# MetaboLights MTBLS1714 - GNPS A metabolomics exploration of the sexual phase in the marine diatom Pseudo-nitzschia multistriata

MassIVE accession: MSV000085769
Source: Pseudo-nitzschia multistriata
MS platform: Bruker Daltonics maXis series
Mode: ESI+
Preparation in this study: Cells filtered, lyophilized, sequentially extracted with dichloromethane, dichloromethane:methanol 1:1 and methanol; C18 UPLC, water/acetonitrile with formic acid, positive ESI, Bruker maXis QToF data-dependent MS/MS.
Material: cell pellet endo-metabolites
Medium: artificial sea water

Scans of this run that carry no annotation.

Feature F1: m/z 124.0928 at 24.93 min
Peak	Ion m/z	RA
1	62.9325	7
2	64.9307	8
3	77.0426	3
4	79.0586	3
5	82.0693	2
6	83.0650	6
7	106.0705	3
8	107.0785	2
9	122.1023	59
10	124.0931	100

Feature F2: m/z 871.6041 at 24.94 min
Peak	Ion m/z	RA
1	431.2020	13
2	432.2078	8
3	433.2547	15
4	434.2590	9
5	445.2184	17
6	446.2247	15
7	447.2332	13
8	459.2351	24
9	460.2419	41
10	461.2491	34
11	462.2521	7
12	505.2413	16
13	533.2730	33
14	534.2764	13
15	592.2891	12
16	593.2955	57
17	594.2986	21
18	871.6008	100

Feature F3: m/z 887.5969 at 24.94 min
Peak	Ion m/z	RA
1	445.2181	16
2	446.2254	19
3	447.2323	15
4	459.2346	14
5	460.2412	14
6	476.2362	21
7	477.2439	22
8	519.2555	10
9	533.2713	10
10	549.2683	25
11	593.2957	18
12	608.2836	11
13	609.2910	38
14	610.2947	14
15	819.6746	19
16	820.6760	10
17	885.5767	18
18	887.5952	100

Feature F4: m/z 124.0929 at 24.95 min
Peak	Ion m/z	RA
1	62.9325	6
2	64.9306	10
3	77.0428	2
4	79.0587	4
5	82.0693	2
6	83.0647	6
7	106.0702	6
8	107.0779	3
9	121.0943	2
10	121.9722	3
11	122.1025	59
12	124.0930	100

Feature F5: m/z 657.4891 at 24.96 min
Peak	Ion m/z	RA
1	90.9811	10
2	589.5007	100
3	590.5037	36
4	591.5103	6

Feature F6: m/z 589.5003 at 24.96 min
Peak	Ion m/z	RA
1	589.4481	14
2	589.5004	100

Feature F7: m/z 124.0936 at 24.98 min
Peak	Ion m/z	RA
1	62.9326	6
2	64.9308	7
3	77.0427	4
4	79.0584	6
5	83.0648	7
6	106.0707	4
7	107.0779	3
8	121.0947	2
9	122.1024	67
10	124.0931	100

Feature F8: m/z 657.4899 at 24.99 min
Peak	Ion m/z	RA
1	90.9814	14
2	589.5007	100
3	590.5040	37
4	591.5079	9
5	655.5852	3

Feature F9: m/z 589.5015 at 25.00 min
Peak	Ion m/z	RA
1	333.2534	2
2	589.5002	100

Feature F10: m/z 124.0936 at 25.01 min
Peak	Ion m/z	RA
1	62.9325	12
2	64.9308	9
3	77.0429	4
4	79.0579	4
5	82.0695	3
6	83.0650	6
7	106.0709	6
8	107.0766	3
9	121.9724	3
10	122.1025	84
11	124.0933	100

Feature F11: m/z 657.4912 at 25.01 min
Peak	Ion m/z	RA
1	90.9815	13
2	589.5005	100
3	590.5043	45
4	591.5076	7

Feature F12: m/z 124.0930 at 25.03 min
Peak	Ion m/z	RA
1	62.9323	8
2	64.9306	9
3	77.0425	3
4	79.0588	5
5	82.0694	3
6	83.0647	5
7	106.0711	4
8	107.0780	4
9	121.9727	3
10	122.1025	69
11	124.0930	100

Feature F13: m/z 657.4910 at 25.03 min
Peak	Ion m/z	RA
1	90.9816	12
2	589.5003	100
3	590.5042	39
4	591.5068	7
5	655.5859	4

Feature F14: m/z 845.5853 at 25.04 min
Peak	Ion m/z	RA
1	431.2020	11
2	432.2461	5
3	433.2548	12
4	445.2185	14
5	446.2242	8
6	447.2332	9
7	459.2355	10
8	460.2413	15
9	461.2495	13
10	505.2412	6
11	533.2729	4
12	845.5844	100

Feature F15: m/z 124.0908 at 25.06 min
Peak	Ion m/z	RA
1	62.9325	7
2	64.9307	8
3	77.0425	4
4	79.0586	5
5	82.0695	3
6	83.0645	5
7	106.0703	5
8	107.0769	4
9	121.0943	3
10	121.9717	3
11	122.1023	68
12	124.0929	100

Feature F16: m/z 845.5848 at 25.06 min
Peak	Ion m/z	RA
1	419.2393	5
2	431.2028	9
3	432.2069	6
4	433.2547	12
5	434.2593	5
6	445.2180	15
7	446.2249	13
8	447.2328	9
9	448.2366	4
10	459.2351	6
11	460.2424	18
12	461.2485	14
13	462.2514	4
14	473.2499	6
15	474.2571	4
16	505.2399	7
17	533.2746	5
18	845.5850	100

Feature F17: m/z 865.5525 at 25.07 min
Peak	Ion m/z	RA
1	431.2021	14
2	433.2546	14
3	434.2606	8
4	445.2178	17
5	446.2240	14
6	447.2335	15
7	459.2348	20
8	460.2412	35
9	461.2483	25
10	462.2509	6
11	505.2410	15
12	506.2424	7
13	533.2729	33
14	534.2775	13
15	592.2875	12
16	593.2951	43
17	594.3000	17
18	865.5535	100

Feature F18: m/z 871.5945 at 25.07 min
Peak	Ion m/z	RA
1	431.2020	11
2	433.2539	18
3	434.2587	7
4	445.2188	19
5	446.2242	12
6	447.2324	14
7	459.2337	31
8	460.2410	45
9	461.2486	34
10	462.2535	10
11	505.2412	15
12	533.2728	32
13	534.2767	14
14	592.2885	18
15	593.2960	90
16	594.2997	32
17	595.3020	6
18	871.6010	100

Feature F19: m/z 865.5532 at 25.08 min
Peak	Ion m/z	RA
1	431.2019	15
2	432.2083	9
3	433.2536	16
4	434.2594	7
5	445.2184	22
6	446.2245	16
7	447.2329	13
8	459.2338	23
9	460.2412	39
10	461.2485	29
11	462.2516	9
12	505.2411	13
13	533.2734	34
14	534.2756	13
15	592.2873	12
16	593.2948	43
17	594.2984	17
18	865.5529	100

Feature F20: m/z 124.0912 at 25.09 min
Peak	Ion m/z	RA
1	62.9323	7
2	64.9307	10
3	77.0427	4
4	79.0583	4
5	82.0689	3
6	83.0646	4
7	106.0704	7
8	107.0779	3
9	121.0943	3
10	121.9724	3
11	122.1023	74
12	124.0931	100

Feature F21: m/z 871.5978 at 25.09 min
Peak	Ion m/z	RA
1	431.2027	14
2	433.2538	24
3	434.2587	9
4	445.2182	22
5	446.2246	18
6	447.2325	17
7	459.2341	42
8	460.2414	57
9	461.2484	45
10	462.2531	12
11	473.2510	8
12	505.2409	18
13	533.2729	43
14	534.2760	14
15	592.2867	17
16	593.2960	100
17	594.2994	41
18	871.6002	91

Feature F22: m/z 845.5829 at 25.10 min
Peak	Ion m/z	RA
1	403.2057	4
2	417.2237	4
3	419.2378	4
4	431.2027	12
5	432.2068	7
6	433.2547	16
7	434.2586	6
8	445.2193	15
9	446.2246	11
10	447.2321	12
11	459.2341	10
12	460.2418	19
13	461.2480	16
14	462.2536	4
15	473.2493	6
16	505.2412	7
17	533.2723	8
18	845.5833	100

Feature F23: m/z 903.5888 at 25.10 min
Peak	Ion m/z	RA
1	417.2219	11
2	431.2019	14
3	433.2537	10
4	434.2599	12
5	445.2169	21
6	446.2230	16
7	459.2337	26
8	460.2404	49
9	461.2459	31
10	462.2531	9
11	505.2413	19
12	519.2571	10
13	520.2631	15
14	606.3036	21
15	885.5782	14
16	886.5851	24
17	887.5884	10
18	903.5899	100

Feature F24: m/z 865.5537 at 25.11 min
Peak	Ion m/z	RA
1	431.2028	14
2	432.2085	8
3	433.2547	17
4	434.2595	9
5	445.2191	19
6	446.2255	17
7	447.2333	13
8	459.2347	25
9	460.2420	44
10	461.2491	35
11	462.2531	10
12	505.2417	17
13	533.2739	34
14	534.2770	12
15	592.2885	13
16	593.2963	46
17	594.2992	17
18	865.5540	100

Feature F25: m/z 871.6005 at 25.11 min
Peak	Ion m/z	RA
1	431.2029	12
2	433.2548	17
3	434.2587	9
4	445.2188	16
5	446.2248	14
6	447.2328	13
7	459.2346	31
8	460.2420	45
9	461.2492	37
10	462.2534	10
11	505.2418	14
12	533.2736	33
13	534.2770	11
14	592.2894	16
15	593.2966	100
16	594.2996	35
17	595.3038	8
18	871.6011	71

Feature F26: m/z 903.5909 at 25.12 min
Peak	Ion m/z	RA
1	417.2240	10
2	431.2015	14
3	433.2535	13
4	434.2615	14
5	445.2179	27
6	446.2243	17
7	459.2348	31
8	460.2418	55
9	461.2486	39
10	473.2514	10
11	505.2414	18
12	519.2568	14
13	520.2640	16
14	606.3046	21
15	885.5798	15
16	886.5853	17
17	887.5898	11
18	903.5909	100

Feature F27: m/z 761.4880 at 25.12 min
Peak	Ion m/z	RA
1	417.2219	6
2	418.2278	5
3	419.2375	6
4	431.2022	13
5	431.2403	5
6	433.2546	15
7	434.2574	5
8	445.2188	16
9	446.2247	15
10	447.2334	10
11	459.2355	9
12	460.2419	13
13	461.2491	19
14	462.2498	5
15	473.2500	7
16	474.2560	4
17	701.4618	9
18	761.4880	100

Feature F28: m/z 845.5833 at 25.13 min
Peak	Ion m/z	RA
1	418.2279	6
2	419.2380	5
3	431.2026	17
4	431.2394	6
5	432.2084	7
6	433.2560	15
7	434.2585	7
8	445.2188	14
9	446.2243	15
10	447.2336	13
11	459.2329	9
12	460.2435	20
13	461.2493	19
14	462.2525	6
15	473.2502	5
16	505.2429	7
17	533.2728	6
18	845.5853	100

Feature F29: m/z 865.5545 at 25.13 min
Peak	Ion m/z	RA
1	431.2030	14
2	432.2080	8
3	433.2549	16
4	434.2603	9
5	445.2190	22
6	446.2252	17
7	447.2333	14
8	459.2350	24
9	460.2419	44
10	461.2488	34
11	462.2532	10
12	505.2415	15
13	533.2739	34
14	534.2770	13
15	592.2885	13
16	593.2964	48
17	594.2994	17
18	865.5541	100

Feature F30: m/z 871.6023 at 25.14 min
Peak	Ion m/z	RA
1	431.2027	14
2	432.2080	8
3	433.2545	17
4	434.2598	8
5	445.2192	16
6	446.2253	14
7	447.2332	13
8	459.2347	32
9	460.2419	47
10	461.2486	35
11	462.2526	11
12	505.2410	13
13	533.2734	29
14	534.2774	11
15	592.2878	16
16	593.2958	100
17	594.2993	32
18	871.6008	60

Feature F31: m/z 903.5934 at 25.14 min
Peak	Ion m/z	RA
1	417.2229	12
2	431.2037	19
3	433.2541	14
4	434.2611	14
5	445.2190	27
6	446.2241	17
7	459.2346	34
8	460.2417	65
9	461.2478	42
10	473.2498	10
11	505.2415	20
12	519.2572	14
13	520.2632	16
14	606.3043	21
15	885.5798	24
16	886.5855	22
17	887.5900	9
18	903.5925	100

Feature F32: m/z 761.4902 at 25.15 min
Peak	Ion m/z	RA
1	417.2228	7
2	431.2038	10
3	431.2400	6
4	432.2088	5
5	432.2456	5
6	433.2548	15
7	434.2594	5
8	445.2184	19
9	446.2260	10
10	447.2340	8
11	459.2360	8
12	460.2418	18
13	461.2483	19
14	473.2507	6
15	505.2425	4
16	701.4688	8
17	702.4704	6
18	761.4892	100

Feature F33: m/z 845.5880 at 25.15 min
Peak	Ion m/z	RA
1	417.2232	6
2	431.2024	14
3	432.2084	7
4	433.2550	14
5	434.2595	8
6	445.2187	18
7	445.2543	5
8	446.2254	12
9	447.2338	10
10	459.2351	15
11	460.2422	24
12	461.2494	23
13	462.2542	5
14	473.2480	5
15	474.2576	5
16	505.2417	7
17	533.2750	6
18	845.5850	100

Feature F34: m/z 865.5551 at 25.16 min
Peak	Ion m/z	RA
1	431.2028	16
2	432.2082	9
3	433.2545	17
4	434.2601	9
5	445.2188	22
6	446.2251	17
7	447.2334	15
8	459.2348	26
9	460.2420	45
10	461.2488	35
11	462.2530	10
12	505.2414	17
13	533.2739	38
14	534.2772	13
15	592.2888	14
16	593.2961	50
17	594.2995	19
18	865.5541	100

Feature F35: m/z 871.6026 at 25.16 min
Peak	Ion m/z	RA
1	431.2029	12
2	433.2547	17
3	434.2598	8
4	445.2186	16
5	446.2250	15
6	447.2328	11
7	459.2348	31
8	460.2418	45
9	461.2485	34
10	462.2533	10
11	505.2416	13
12	533.2740	31
13	534.2773	12
14	592.2895	16
15	593.2967	100
16	594.3001	38
17	595.3030	7
18	871.6020	55

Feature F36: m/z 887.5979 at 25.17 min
Peak	Ion m/z	RA
1	433.2545	9
2	445.2194	12
3	446.2259	8
4	447.2336	8
5	459.2344	19
6	460.2424	26
7	461.2489	19
8	473.2485	7
9	505.2418	9
10	533.2740	17
11	534.2777	7
12	539.2610	30
13	540.2647	10
14	575.2878	8
15	593.2968	12
16	615.2792	10
17	885.5817	9
18	887.5964	100

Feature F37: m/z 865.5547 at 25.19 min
Peak	Ion m/z	RA
1	431.2025	17
2	432.2079	9
3	433.2545	18
4	434.2597	9
5	445.2187	23
6	446.2252	17
7	447.2332	15
8	459.2348	26
9	460.2422	46
10	461.2487	35
11	462.2529	10
12	505.2416	18
13	533.2739	36
14	534.2772	13
15	592.2892	14
16	593.2964	50
17	594.2996	18
18	865.5541	100

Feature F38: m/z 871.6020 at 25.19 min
Peak	Ion m/z	RA
1	431.2028	9
2	433.2549	15
3	434.2595	6
4	445.2188	15
5	446.2252	13
6	447.2329	10
7	459.2348	27
8	460.2420	39
9	461.2489	31
10	462.2534	9
11	505.2414	11
12	533.2737	29
13	534.2767	10
14	592.2888	16
15	593.2962	100
16	594.2997	39
17	595.3021	8
18	871.6013	53

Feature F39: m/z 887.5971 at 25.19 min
Peak	Ion m/z	RA
1	431.2024	11
2	433.2545	13
3	445.2187	16
4	446.2241	12
5	447.2331	13
6	459.2344	27
7	460.2413	32
8	461.2476	22
9	462.2545	8
10	473.2514	10
11	505.2409	9
12	533.2719	16
13	534.2755	8
14	539.2611	20
15	540.2634	7
16	575.2839	10
17	593.2954	11
18	887.5971	100

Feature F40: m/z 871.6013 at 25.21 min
Peak	Ion m/z	RA
1	431.2030	9
2	433.2549	13
3	434.2600	6
4	445.2187	13
5	446.2251	10
6	447.2332	8
7	459.2351	23
8	460.2419	33
9	461.2491	25
10	462.2531	8
11	505.2417	9
12	533.2740	25
13	534.2773	9
14	592.2890	16
15	593.2968	100
16	594.3002	36
17	595.3032	7
18	871.6019	50

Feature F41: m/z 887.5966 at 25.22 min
Peak	Ion m/z	RA
1	431.2033	8
2	433.2549	12
3	445.2174	12
4	446.2251	10
5	447.2328	14
6	459.2343	34
7	460.2409	34
8	461.2477	27
9	473.2491	12
10	474.2555	7
11	487.2664	8
12	505.2414	14
13	533.2732	20
14	534.2763	7
15	539.2602	13
16	575.2854	13
17	885.5801	10
18	887.5961	100

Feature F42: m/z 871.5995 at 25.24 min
Peak	Ion m/z	RA
1	431.2024	10
2	433.2543	14
3	434.2596	6
4	445.2184	14
5	446.2249	11
6	447.2332	9
7	459.2345	25
8	460.2416	36
9	461.2486	28
10	462.2527	8
11	505.2415	10
12	533.2735	26
13	534.2767	10
14	592.2883	16
15	593.2960	100
16	594.2994	38
17	595.3027	7
18	871.6008	48

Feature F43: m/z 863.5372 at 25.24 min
Peak	Ion m/z	RA
1	431.2020	37
2	431.2376	27
3	433.2536	48
4	445.2180	63
5	446.2240	36
6	447.2327	28
7	457.2183	26
8	458.2257	37
9	459.2337	82
10	460.2413	100
11	461.2485	69
12	505.2409	42
13	531.2576	28
14	533.2726	84
15	591.2797	43
16	592.2857	44
17	593.2952	86
18	863.5364	59

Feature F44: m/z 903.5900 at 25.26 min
Peak	Ion m/z	RA
1	445.2172	12
2	445.2534	17
3	446.2249	11
4	459.2342	100
5	459.2692	11
6	460.2392	68
7	461.2461	30
8	473.2499	60
9	474.2542	26
10	487.2665	33
11	488.2705	18
12	505.2400	18
13	515.2609	14
14	575.2848	55
15	576.2876	23
16	661.3241	73
17	662.3262	31
18	903.5912	87

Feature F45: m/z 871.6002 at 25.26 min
Peak	Ion m/z	RA
1	431.2026	10
2	433.2544	14
3	434.2595	6
4	445.2184	14
5	446.2253	11
6	447.2329	10
7	459.2349	26
8	460.2416	37
9	461.2487	29
10	462.2531	8
11	505.2414	10
12	533.2735	26
13	534.2767	10
14	592.2888	16
15	593.2963	100
16	594.2997	38
17	595.3026	7
18	871.6013	48

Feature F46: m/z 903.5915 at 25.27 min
Peak	Ion m/z	RA
1	445.2182	14
2	445.2543	18
3	446.2244	11
4	459.2346	100
5	459.2707	12
6	460.2404	61
7	461.2478	32
8	473.2499	70
9	474.2536	32
10	487.2667	34
11	488.2714	19
12	505.2413	14
13	515.2626	15
14	575.2853	68
15	576.2888	21
16	661.3241	69
17	662.3273	32
18	903.5923	76

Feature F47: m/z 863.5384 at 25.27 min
Peak	Ion m/z	RA
1	431.2390	28
2	432.2449	17
3	443.2036	29
4	444.2100	19
5	445.2180	31
6	457.2190	34
7	458.2264	50
8	459.2338	55
9	460.2414	31
10	461.2486	20
11	531.2580	43
12	532.2617	17
13	533.2722	24
14	590.2729	19
15	591.2803	69
16	592.2849	33
17	593.2948	27
18	863.5388	100

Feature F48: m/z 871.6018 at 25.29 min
Peak	Ion m/z	RA
1	431.2025	11
2	433.2542	15
3	434.2593	7
4	445.2184	15
5	446.2249	12
6	447.2330	9
7	459.2347	28
8	460.2415	39
9	461.2487	30
10	462.2531	8
11	505.2412	10
12	533.2736	27
13	534.2765	10
14	592.2887	16
15	593.2962	100
16	594.2996	39
17	595.3027	7
18	871.6011	48

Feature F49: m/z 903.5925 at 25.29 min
Peak	Ion m/z	RA
1	433.2542	11
2	445.2176	14
3	445.2539	15
4	446.2245	10
5	459.2347	100
6	460.2398	66
7	461.2487	30
8	473.2506	70
9	474.2544	29
10	487.2666	43
11	488.2705	17
12	505.2401	17
13	515.2615	17
14	575.2850	70
15	576.2884	25
16	661.3241	83
17	662.3275	39
18	903.5917	90

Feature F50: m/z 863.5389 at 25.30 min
Peak	Ion m/z	RA
1	431.2383	30
2	432.2441	12
3	443.2022	28
4	444.2086	23
5	445.2174	22
6	457.2184	39
7	458.2252	52
8	459.2328	44
9	460.2387	25
10	503.2249	12
11	531.2576	49
12	532.2606	16
13	533.2725	11
14	590.2736	20
15	591.2794	67
16	592.2839	30
17	593.2925	16
18	863.5378	100

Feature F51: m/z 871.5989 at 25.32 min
Peak	Ion m/z	RA
1	431.2030	12
2	433.2549	17
3	434.2599	8
4	445.2189	17
5	446.2252	14
6	447.2334	11
7	459.2350	31
8	460.2419	45
9	461.2490	34
10	462.2534	10
11	505.2418	12
12	533.2739	29
13	534.2772	11
14	592.2892	15
15	593.2965	100
16	594.3000	38
17	595.3031	8
18	871.6017	46

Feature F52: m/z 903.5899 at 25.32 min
Peak	Ion m/z	RA
1	433.2548	12
2	445.2187	15
3	445.2545	16
4	459.2352	100
5	459.2719	11
6	460.2408	65
7	461.2484	24
8	473.2506	70
9	474.2551	26
10	487.2674	32
11	488.2709	18
12	505.2406	14
13	515.2629	18
14	575.2859	65
15	576.2890	26
16	661.3249	81
17	662.3271	32
18	903.5930	98

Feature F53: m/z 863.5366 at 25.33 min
Peak	Ion m/z	RA
1	415.2066	12
2	431.2385	29
3	432.2446	11
4	443.2030	32
5	444.2092	20
6	445.2173	22
7	457.2185	36
8	458.2261	53
9	459.2339	50
10	460.2383	19
11	503.2248	12
12	531.2570	48
13	532.2605	14
14	533.2721	14
15	590.2717	17
16	591.2789	57
17	592.2834	20
18	863.5378	100

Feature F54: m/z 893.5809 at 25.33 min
Peak	Ion m/z	RA
1	509.2130	6
2	510.2198	25
3	511.2238	10
4	524.2368	11
5	539.2601	66
6	540.2631	28
7	541.2648	6
8	614.2722	5
9	615.2786	47
10	616.2809	16
11	827.7365	9
12	893.5843	100

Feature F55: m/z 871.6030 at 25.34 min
Peak	Ion m/z	RA
1	431.2027	12
2	433.2548	17
3	434.2594	8
4	445.2187	17
5	446.2252	14
6	447.2333	12
7	459.2348	32
8	460.2419	44
9	461.2487	34
10	462.2530	9
11	505.2415	12
12	533.2737	30
13	534.2772	11
14	592.2891	15
15	593.2966	100
16	594.3002	37
17	595.3030	7
18	871.6016	45

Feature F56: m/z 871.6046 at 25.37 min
Peak	Ion m/z	RA
1	431.2028	9
2	433.2546	13
3	434.2599	6
4	445.2188	13
5	446.2250	11
6	447.2329	9
7	459.2349	24
8	460.2417	35
9	461.2490	27
10	462.2533	7
11	505.2416	9
12	533.2739	24
13	534.2772	9
14	592.2891	16
15	593.2966	100
16	594.3000	38
17	595.3028	8
18	871.6017	44

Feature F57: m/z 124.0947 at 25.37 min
Peak	Ion m/z	RA
1	62.9324	10
2	64.9310	11
3	77.0433	4
4	79.0587	7
5	83.0648	6
6	106.0706	8
7	107.0778	3
8	121.0944	5
9	121.9718	4
10	122.1025	95
11	124.0932	100

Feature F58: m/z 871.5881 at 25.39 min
Peak	Ion m/z	RA
1	431.2027	10
2	433.2546	14
3	434.2595	6
4	445.2187	14
5	446.2249	12
6	447.2330	9
7	459.2346	27
8	460.2418	38
9	461.2487	29
10	462.2533	8
11	505.2414	10
12	533.2736	26
13	534.2769	9
14	592.2883	16
15	593.2961	100
16	594.2991	38
17	595.3021	8
18	871.6008	46

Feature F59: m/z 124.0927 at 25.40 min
Peak	Ion m/z	RA
1	62.9323	8
2	64.9309	8
3	77.0426	4
4	79.0584	6
5	83.0647	7
6	105.0497	3
7	106.0702	8
8	107.0774	4
9	121.0943	3
10	122.1024	97
11	124.0930	100

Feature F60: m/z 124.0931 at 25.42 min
Peak	Ion m/z	RA
1	62.9327	7
2	64.9307	7
3	77.0423	4
4	79.0584	5
5	82.0699	3
6	83.0651	5
7	106.0704	6
8	107.0770	3
9	121.9723	3
10	122.1025	80
11	124.0932	100

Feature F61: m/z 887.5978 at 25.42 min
Peak	Ion m/z	RA
1	431.2035	7
2	433.2173	5
3	433.2546	9
4	445.2178	11
5	446.2250	8
6	447.2341	11
7	459.2350	18
8	460.2417	22
9	461.2493	20
10	462.2535	5
11	473.2492	7
12	474.2579	4
13	505.2408	12
14	506.2448	5
15	533.2734	14
16	534.2761	6
17	885.5820	7
18	887.5958	100

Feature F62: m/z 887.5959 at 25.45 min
Peak	Ion m/z	RA
1	431.2026	8
2	432.2084	5
3	433.2543	10
4	434.2594	5
5	445.2177	10
6	445.2549	3
7	446.2250	7
8	447.2331	8
9	459.2348	14
10	460.2411	21
11	461.2482	16
12	462.2522	5
13	473.2500	5
14	474.2561	4
15	477.2429	3
16	505.2404	10
17	533.2728	10
18	887.5962	100

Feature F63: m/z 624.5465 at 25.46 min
Peak	Ion m/z	RA
1	622.0471	9
2	624.5460	100

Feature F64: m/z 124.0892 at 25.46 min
Peak	Ion m/z	RA
1	62.9324	11
2	64.9305	9
3	77.0426	5
4	79.0585	5
5	82.0696	3
6	83.0643	5
7	106.0704	7
8	107.0781	6
9	122.1023	97
10	124.0929	100

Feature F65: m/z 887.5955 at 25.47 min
Peak	Ion m/z	RA
1	431.2018	8
2	432.2075	4
3	433.2159	3
4	433.2545	10
5	434.2592	6
6	445.2175	10
7	446.2243	8
8	447.2329	9
9	459.2342	17
10	460.2408	22
11	461.2481	17
12	462.2529	6
13	473.2495	6
14	474.2555	4
15	505.2407	9
16	533.2728	10
17	534.2756	4
18	887.5952	100

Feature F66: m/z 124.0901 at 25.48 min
Peak	Ion m/z	RA
1	62.9325	10
2	64.9305	12
3	77.0426	6
4	79.0584	5
5	83.0649	4
6	106.0702	7
7	107.0775	5
8	122.1023	100
9	124.0929	97

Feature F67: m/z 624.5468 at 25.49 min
Peak	Ion m/z	RA
1	622.0510	5
2	624.5466	100

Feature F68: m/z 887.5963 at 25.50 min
Peak	Ion m/z	RA
1	431.2022	8
2	432.2076	5
3	433.2165	3
4	433.2541	10
5	434.2595	5
6	445.2179	10
7	446.2241	8
8	447.2329	10
9	459.2342	18
10	460.2411	21
11	461.2483	18
12	462.2523	5
13	473.2497	7
14	474.2554	4
15	505.2415	8
16	533.2728	9
17	534.2758	3
18	887.5962	100

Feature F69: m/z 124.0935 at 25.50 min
Peak	Ion m/z	RA
1	62.9323	11
2	64.9308	11
3	77.0428	5
4	79.0587	7
5	82.0692	5
6	83.0648	6
7	106.0705	8
8	107.0779	4
9	121.0943	5
10	122.1024	96
11	124.0929	100

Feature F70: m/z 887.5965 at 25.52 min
Peak	Ion m/z	RA
1	431.2028	9
2	432.2085	5
3	433.2545	12
4	434.2600	6
5	445.2188	11
6	446.2250	9
7	447.2335	10
8	459.2347	20
9	460.2415	24
10	461.2489	20
11	462.2531	6
12	473.2506	8
13	474.2563	4
14	505.2415	9
15	506.2449	4
16	533.2734	9
17	534.2773	4
18	887.5966	100

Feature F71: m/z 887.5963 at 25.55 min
Peak	Ion m/z	RA
1	431.2026	10
2	432.2083	5
3	433.2545	13
4	434.2597	7
5	445.2182	12
6	446.2250	10
7	447.2334	11
8	448.2375	4
9	459.2348	23
10	460.2413	26
11	461.2486	21
12	462.2527	6
13	473.2505	7
14	474.2558	5
15	505.2413	9
16	533.2733	10
17	534.2765	4
18	887.5958	100

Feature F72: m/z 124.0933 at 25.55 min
Peak	Ion m/z	RA
1	62.9326	10
2	64.9307	9
3	77.0428	7
4	79.0585	5
5	83.0647	5
6	106.0706	8
7	107.0774	3
8	121.0945	3
9	121.9720	4
10	122.1024	93
11	124.0933	100

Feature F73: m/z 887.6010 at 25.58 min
Peak	Ion m/z	RA
1	431.2024	10
2	432.2078	5
3	433.2546	12
4	434.2599	6
5	445.2188	13
6	446.2249	10
7	447.2335	11
8	459.2346	23
9	460.2414	27
10	461.2489	23
11	462.2532	6
12	473.2506	7
13	474.2559	5
14	505.2411	10
15	533.2735	11
16	870.5933	7
17	871.5956	4
18	887.5964	100

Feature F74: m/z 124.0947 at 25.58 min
Peak	Ion m/z	RA
1	62.9325	8
2	64.9308	7
3	77.0425	4
4	79.0586	7
5	83.0648	6
6	106.0708	7
7	107.0786	4
8	122.1023	92
9	124.0930	100
